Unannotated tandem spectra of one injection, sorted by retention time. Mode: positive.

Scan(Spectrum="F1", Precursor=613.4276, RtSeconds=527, moz=np.array([87.0457, 112.9587, 184.8892, 196.9925, 197.0399, 211.1022, 223.2632, 234.9870, 245.0834, 311.2467, 321.1631, 473.9311, 547.1658, 613.4280]), y=np.array([8, 6, 5, 5, 6, 5, 5, 6, 6, 6, 6, 5, 5, 100]))

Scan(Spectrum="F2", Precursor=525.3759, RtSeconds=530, moz=np.array([128.9512, 133.0850, 134.9989, 140.8947, 155.1225, 164.9283, 176.8789, 178.8756, 184.8920, 243.1231, 254.1006, 466.2151, 523.6277, 525.3764]), y=np.array([7, 7, 7, 7, 7, 9, 6, 6, 13, 10, 6, 7, 7, 100]))

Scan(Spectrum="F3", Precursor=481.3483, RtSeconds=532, moz=np.array([125.0972, 145.1050, 161.1349, 182.0887, 185.8911, 192.0594, 219.8598, 282.0531, 320.0806, 332.2521, 339.2919, 371.0979, 374.1913, 481.3469]), y=np.array([7, 7, 9, 9, 10, 8, 8, 10, 8, 9, 8, 8, 8, 100]))

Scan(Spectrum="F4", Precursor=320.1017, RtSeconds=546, moz=np.array([109.0666, 117.0714, 119.0871, 132.0901, 158.0806, 176.1460, 191.1512, 194.0704, 196.0836, 224.1134, 236.0943, 252.1154, 253.1104, 254.1130]), y=np.array([14, 14, 13, 13, 14, 38, 11, 12, 13, 12, 12, 100, 25, 35]))

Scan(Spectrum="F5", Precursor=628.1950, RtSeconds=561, moz=np.array([223.0639, 224.0634, 225.0440, 266.9951, 281.0507, 285.0093, 299.0624, 300.0596, 301.0624, 355.0706, 356.0689, 357.0682, 359.0268, 371.1009]), y=np.array([57, 13, 16, 25, 25, 28, 28, 20, 14, 100, 34, 13, 23, 17]))

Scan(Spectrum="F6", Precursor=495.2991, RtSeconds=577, moz=np.array([89.0586, 137.1324, 144.0031, 159.0144, 181.0572, 214.0150, 242.8453, 267.1596, 269.1456, 282.8216, 334.7974, 344.1306, 433.1917, 495.3019]), y=np.array([15, 20, 14, 15, 20, 14, 13, 17, 15, 13, 13, 14, 15, 100]))

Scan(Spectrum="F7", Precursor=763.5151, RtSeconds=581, moz=np.array([97.0818, 101.0713, 102.0762, 170.0267, 174.1474, 265.0643, 323.1717, 351.1139, 363.1856, 397.1146, 495.2667, 551.3330, 607.3817, 608.4067]), y=np.array([7, 100, 15, 6, 6, 6, 6, 6, 6, 6, 7, 12, 6, 6]))

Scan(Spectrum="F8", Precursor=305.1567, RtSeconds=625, moz=np.array([83.0887, 110.0364, 113.0604, 139.0505, 162.9165, 166.0989, 174.0348, 182.0887, 183.0894, 207.0973, 246.1863, 303.1332, 303.1580, 305.1553]), y=np.array([13, 14, 13, 10, 11, 11, 12, 12, 10, 12, 11, 14, 12, 100]))

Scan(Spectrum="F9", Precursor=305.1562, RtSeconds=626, moz=np.array([80.9489, 122.0519, 125.0817, 149.1079, 196.1088, 204.0899, 205.0795, 208.1258, 217.8950, 235.0874, 280.1033, 288.1696, 303.1444, 305.1585]), y=np.array([12, 13, 8, 7, 7, 9, 7, 8, 9, 9, 8, 9, 7, 100]))

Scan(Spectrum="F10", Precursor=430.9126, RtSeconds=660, moz=np.array([90.9775, 96.9253, 100.9156, 158.9639, 161.0191, 162.0121, 211.0560, 217.1358, 226.9522, 233.0770, 280.1335, 280.8694, 281.8966, 429.2816]), y=np.array([82, 13, 9, 100, 14, 10, 10, 10, 77, 10, 9, 10, 9, 9]))

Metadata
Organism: Rattus norvegicus
Acquired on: maXis
Sample: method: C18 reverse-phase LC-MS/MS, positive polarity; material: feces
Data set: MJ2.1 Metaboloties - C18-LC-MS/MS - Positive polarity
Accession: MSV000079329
